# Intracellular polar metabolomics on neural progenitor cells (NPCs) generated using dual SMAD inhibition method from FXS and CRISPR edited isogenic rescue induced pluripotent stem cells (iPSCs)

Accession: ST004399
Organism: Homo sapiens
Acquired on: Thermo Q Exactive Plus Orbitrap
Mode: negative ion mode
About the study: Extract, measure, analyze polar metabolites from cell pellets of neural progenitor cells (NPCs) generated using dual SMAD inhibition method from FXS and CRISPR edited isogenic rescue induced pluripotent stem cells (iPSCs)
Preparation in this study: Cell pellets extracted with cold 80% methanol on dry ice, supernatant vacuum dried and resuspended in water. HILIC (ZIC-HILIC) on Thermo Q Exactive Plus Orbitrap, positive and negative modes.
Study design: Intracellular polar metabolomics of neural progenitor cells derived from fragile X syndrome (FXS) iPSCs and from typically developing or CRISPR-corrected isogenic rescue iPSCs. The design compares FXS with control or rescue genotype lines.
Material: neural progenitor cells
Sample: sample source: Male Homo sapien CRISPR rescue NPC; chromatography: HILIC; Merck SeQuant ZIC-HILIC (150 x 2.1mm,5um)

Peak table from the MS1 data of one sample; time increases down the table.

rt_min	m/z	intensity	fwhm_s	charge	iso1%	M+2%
2.06	209.154	4.6e5	9	-	-	-
2.06	763.562	4.1e5	21	-	-	-
2.06	134.041	3.7e5	17	-	-	-
2.06	417.156	1.6e5	9	-	-	-
2.06	183.138	1.0e5	6	-	-	-
2.06	253.145	6.2e5	9	1	18	-
2.06	524.300	1.0e5	11	1	30	-
2.08	502.296	6.9e5	10	1	31	-
2.08	526.294	2.0e5	11	1	35	-
2.08	132.041	1.4e5	23	-	-	-
2.08	366.143	1.2e5	13	-	-	-
2.08	169.122	1.1e5	10	-	-	-
2.08	164.071	1.0e5	7	-	-	-
2.09	616.472	3.4e5	21	-	-	-
2.09	329.190	1.6e5	9	1	17	-
2.09	506.326	1.1e5	13	1	38	-
2.10	480.311	2.0e5	11	1	29	-
2.10	764.564	1.8e5	23	-	-	-
2.10	130.086	1.4e5	152	-	-	-
2.10	213.149	1.1e5	16	-	-	-
2.11	365.139	5.1e5	13	-	-	-
2.11	504.311	1.2e5	10	-	-	-
2.13	893.497	1.8e5	13	1	51	-
2.13	107.037	1.7e5	7	-	-	-
2.13	937.524	9.8e4	9	-	-	-
2.13	181.061	9.8e4	6	-	-	-
2.13	452.279	4.8e5	10	-	-	-
2.13	221.081	2.5e5	9	-	-	-
2.13	617.475	1.3e5	21	1	31	-
2.13	476.279	1.3e5	11	1	20	-
2.15	155.107	3.0e5	11	-	-	-
2.15	849.472	2.2e5	11	1	40	-
2.15	482.255	1.7e5	13	-	-	-
2.15	199.073	1.6e5	9	-	-	-
2.15	188.093	1.4e5	14	-	-	-
2.15	201.089	1.1e5	7	-	-	-
2.15	205.072	9.0e4	14	-	-	-
2.15	195.077	8.9e4	18	-	-	-
2.16	450.263	3.4e5	9	1	21	-
2.16	582.342	3.4e5	10	1	28	-
2.16	435.252	1.9e5	10	1	24	-
2.16	584.358	1.0e5	11	1	36	-
2.18	177.091	4.5e5	10	-	-	-
2.18	805.445	2.5e5	13	1	61	-
2.18	761.419	2.1e5	13	-	-	-
2.18	409.236	1.8e5	13	1	24	-
2.18	717.393	1.6e5	11	-	-	-
2.18	199.133	1.5e5	11	-	-	-
2.18	119.049	1.5e5	10	-	-	-
2.18	142.040	1.5e5	7	-	-	-
2.18	133.996	1.4e5	31	-	-	-
2.18	108.032	1.3e5	7	-	-	-
2.18	115.029	1.2e5	9	-	-	-
2.18	213.077	1.1e5	11	-	-	-
2.18	182.046	1.1e5	9	-	-	-
2.18	453.282	1.1e5	11	-	-	-
2.18	155.070	1.1e5	11	-	-	-
2.18	172.070	9.5e4	11	-	-	-
2.18	557.329	1.1e5	10	-	-	-
2.20	134.041	3.6e5	10	-	-	-
2.20	199.108	1.5e5	57	-	-	-
2.20	166.017	1.3e5	26	-	-	-
2.20	132.037	1.3e5	71	-	-	-
2.20	483.262	1.1e5	18	-	-	-
2.20	170.081	1.0e5	14	-	-	-
2.20	124.016	9.8e4	7	-	-	-
2.20	673.366	2.0e5	14	1	35	9
2.20	629.340	1.0e5	10	1	35	-
2.20	554.310	8.9e4	11	1	34	-
2.22	556.326	3.9e5	10	-	-	-
2.22	163.075	1.9e5	17	-	-	-
2.22	768.555	9.6e4	7	-	-	-
2.27	199.115	4.4e5	10	-	-	-
2.27	134.041	4.3e5	9	-	-	-
2.27	308.100	1.0e5	75	-	-	-
2.29	242.176	5.6e5	7	1	16	-
2.30	514.285	1.1e5	13	-	-	-
2.32	110.035	9.1e5	10	-	-	-
2.32	86.023	7.7e5	10	-	-	-
2.32	129.091	6.8e5	11	-	-	-
2.32	138.066	6.1e5	9	-	-	-
2.32	96.055	4.7e5	10	-	-	-
2.32	94.003	4.6e5	6	-	-	-
2.32	111.055	4.6e5	9	-	-	-
2.32	135.055	4.1e5	40	-	-	-
2.32	203.001	3.8e5	10	-	-	-
2.32	104.024	2.7e5	4	-	-	-
2.32	162.077	2.7e5	21	-	-	-
2.32	115.050	2.0e5	9	-	-	-
2.32	79.956	1.7e5	6	-	-	-
2.32	126.018	1.5e5	10	-	-	-
2.32	153.029	1.5e5	13	-	-	-
2.32	122.071	1.4e5	21	-	-	-
2.32	299.087	1.4e5	3	-	-	-
2.32	415.140	1.4e5	9	1	25	-
2.32	720.898	1.3e5	6	-	-	-
2.32	122.043	1.2e5	7	-	-	-
2.32	189.041	1.2e5	6	-	-	-
2.32	167.045	1.1e5	6	-	-	-
2.32	84.044	1.0e5	9	-	-	-
